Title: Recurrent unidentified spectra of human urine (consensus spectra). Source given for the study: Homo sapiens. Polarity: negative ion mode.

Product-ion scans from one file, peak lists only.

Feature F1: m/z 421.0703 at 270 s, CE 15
- STRONG (>15%): 172.9914
- WEAK (<15%): 175.0248, 421.0696

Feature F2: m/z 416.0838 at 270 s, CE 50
- STRONG (>15%): 60.9920, 88.9870, 96.9591
- WEAK (<15%): 59.0126, 85.0284, 98.9548, 148.9089, 150.0551

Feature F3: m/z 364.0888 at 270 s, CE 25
- STRONG (>15%): 164.0577, 296.1002
- WEAK (<15%): 154.0621, 172.9913, 190.0622, 321.0593, 364.0869

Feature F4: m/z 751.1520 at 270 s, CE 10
- STRONG (>15%): 96.9589, 424.0549
- WEAK (<15%): 425.0580

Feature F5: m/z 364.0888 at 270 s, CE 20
- STRONG (>15%): 296.1002
- WEAK (<15%): 164.0577, 364.0876

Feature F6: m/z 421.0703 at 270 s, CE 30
- STRONG (>15%): 172.9913
- WEAK (<15%): 93.0344, 113.0243

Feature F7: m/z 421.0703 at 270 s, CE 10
- STRONG (>15%): 172.9913, 421.0689
- WEAK (<15%): 175.0248

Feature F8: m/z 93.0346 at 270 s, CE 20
- STRONG (>15%): 93.0344
- WEAK (<15%): 65.0395

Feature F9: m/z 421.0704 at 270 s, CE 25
- STRONG (>15%): 172.9914
- WEAK (<15%): 113.0243

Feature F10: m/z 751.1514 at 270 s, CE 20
- STRONG (>15%): 96.9583

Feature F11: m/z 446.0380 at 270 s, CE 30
- STRONG (>15%): 96.9591
- WEAK (<15%): 113.0234, 150.0551, 326.0877

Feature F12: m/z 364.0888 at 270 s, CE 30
- STRONG (>15%): 164.0577, 296.1002
- WEAK (<15%): 154.0621, 172.9913, 364.0866

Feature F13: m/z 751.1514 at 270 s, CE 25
- STRONG (>15%): 96.9582

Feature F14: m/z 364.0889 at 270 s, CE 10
- STRONG (>15%): 296.1003, 364.0877
- WEAK (<15%): 172.9914

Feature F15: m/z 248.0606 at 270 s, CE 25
- STRONG (>15%): 58.9959, 119.0171, 135.0311, 220.0153
- WEAK (<15%): 80.9648, 136.9094, 166.0506, 168.0381, 168.0664, 169.0506, 180.9123, 192.9287, 202.0679

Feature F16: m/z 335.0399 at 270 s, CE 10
- STRONG (>15%): 335.0389
- WEAK (<15%): 172.9910, 198.9361, 244.9259, 289.0006

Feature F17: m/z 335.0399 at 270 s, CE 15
- STRONG (>15%): 335.0388
- WEAK (<15%): 113.0243, 135.0060, 135.0447, 137.0243, 153.0165, 154.9961, 165.0165, 172.9402, 172.9912, 179.0348, 198.9364, 200.9652, 215.0175, 219.0271, 220.9895, 231.0281, 244.9263, 266.9957, 289.0006

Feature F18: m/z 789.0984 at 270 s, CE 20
- STRONG (>15%): 310.9376, 462.0011
- WEAK (<15%): 206.9264, 328.9482, 463.0043

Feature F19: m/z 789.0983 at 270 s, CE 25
- STRONG (>15%): 206.9264, 310.9376, 328.9482, 462.0011
- WEAK (<15%): 96.9581, 152.9157, 194.9263, 208.9055, 208.9421, 220.9420, 238.9161, 248.9371, 250.9165, 266.9476, 311.9409, 463.0043

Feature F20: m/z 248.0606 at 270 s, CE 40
- STRONG (>15%): 58.9959, 135.0311, 220.0153
- WEAK (<15%): 92.0251, 93.0342, 119.0170, 126.0305, 149.0467, 152.0325, 152.9174, 169.0505, 174.9181, 180.9122, 192.9290, 202.0679, 204.9917, 217.9996

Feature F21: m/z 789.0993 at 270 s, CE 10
- STRONG (>15%): 462.0017, 789.0977
- WEAK (<15%): 96.9585, 463.0048

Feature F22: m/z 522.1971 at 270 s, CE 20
- STRONG (>15%): 225.0880
- WEAK (<15%): 172.9913, 296.1002

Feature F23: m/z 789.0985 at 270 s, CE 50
- STRONG (>15%): 152.9154, 194.9262, 206.9262
- WEAK (<15%): 96.9579, 170.9261, 180.9104, 193.9184, 208.9054, 208.9418, 220.9419, 222.9211, 224.9368, 234.9212

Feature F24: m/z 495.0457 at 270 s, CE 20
- STRONG (>15%): 172.9913, 299.0635
- WEAK (<15%): 167.0209, 247.0703, 374.1035, 495.0438

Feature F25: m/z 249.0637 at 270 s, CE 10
- STRONG (>15%): 135.0311, 249.0631

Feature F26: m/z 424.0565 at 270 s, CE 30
- STRONG (>15%): 96.9590
- WEAK (<15%): 232.8736, 253.0456, 362.7683

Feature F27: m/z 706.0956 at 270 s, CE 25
- STRONG (>15%): 380.0060, 398.0166, 555.0306, 706.0941
- WEAK (<15%): 96.9582, 184.9526, 210.9678, 212.9475, 226.9631, 227.9346, 228.9426, 238.9633, 246.9532, 263.9948, 280.9739, 281.0588, 287.9560, 288.9637, 291.9900, 300.9637, 318.0053, 342.9744, 378.0107, 382.0222, 403.9668, 424.0323, 439.0192, 440.0268, 452.0274, 454.0063, 467.0147, 468.0214, 480.0217, 494.0380, 531.0700, 556.0364

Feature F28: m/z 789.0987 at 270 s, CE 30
- STRONG (>15%): 152.9156, 206.9263, 248.9370, 310.9375, 328.9481, 462.0011
- WEAK (<15%): 96.9580, 194.9263, 208.9056, 208.9420, 220.9420, 222.9212, 224.9369, 234.9213, 238.9162, 250.9163, 266.9476, 311.9408, 463.0043

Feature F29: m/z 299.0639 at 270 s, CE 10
- STRONG (>15%): 299.0632
- WEAK (<15%): 96.9596, 113.0236, 123.0082, 124.0158, 167.0206, 175.0240, 218.8674, 218.8854, 252.0625, 252.8423, 253.0927

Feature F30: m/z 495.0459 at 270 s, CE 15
- STRONG (>15%): 172.9914, 299.0636, 495.0444
- WEAK (<15%): 247.0700, 299.0116, 342.1319, 374.1032, 427.0615

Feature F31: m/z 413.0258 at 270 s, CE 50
- STRONG (>15%): 96.9591
- WEAK (<15%): 126.0299, 151.0252

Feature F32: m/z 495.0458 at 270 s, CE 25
- STRONG (>15%): 167.0211, 172.9914, 299.0635

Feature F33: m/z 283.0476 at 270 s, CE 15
- STRONG (>15%): 225.0881, 283.0467
- WEAK (<15%): 169.9758, 181.0981, 247.0702

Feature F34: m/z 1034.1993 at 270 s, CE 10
- STRONG (>15%): 707.1017, 708.1046
- WEAK (<15%): 706.0947

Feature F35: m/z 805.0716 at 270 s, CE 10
- STRONG (>15%): 477.9738
- WEAK (<15%): 476.9660, 478.9768, 805.0705

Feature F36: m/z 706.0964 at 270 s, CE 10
- STRONG (>15%): 706.0948
- WEAK (<15%): 96.9588, 379.0268, 380.0067, 556.0386

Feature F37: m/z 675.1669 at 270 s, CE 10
- STRONG (>15%): 326.0878, 348.0697, 675.1652
- WEAK (<15%): 96.9592, 216.9087, 327.0910, 330.8415, 349.0730, 428.8089

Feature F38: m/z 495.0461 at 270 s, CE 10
- STRONG (>15%): 172.9914, 299.0634, 495.0442
- WEAK (<15%): 368.9720, 374.1025, 414.9955

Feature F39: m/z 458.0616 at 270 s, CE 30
- STRONG (>15%): 96.9588
- WEAK (<15%): 98.9546, 317.0769

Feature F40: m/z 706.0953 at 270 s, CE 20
- STRONG (>15%): 380.0061, 706.0940
- WEAK (<15%): 96.9582, 184.9525, 226.9631, 246.9532, 280.9738, 281.0586, 288.9637, 300.9633, 318.0053, 342.9746, 378.0106, 379.0102, 398.0167, 404.9750, 424.0326, 439.0190, 440.0271, 452.0272, 454.0058, 467.0145, 468.0222, 480.0226, 494.0380, 531.0693, 531.8930, 555.0305, 556.0379
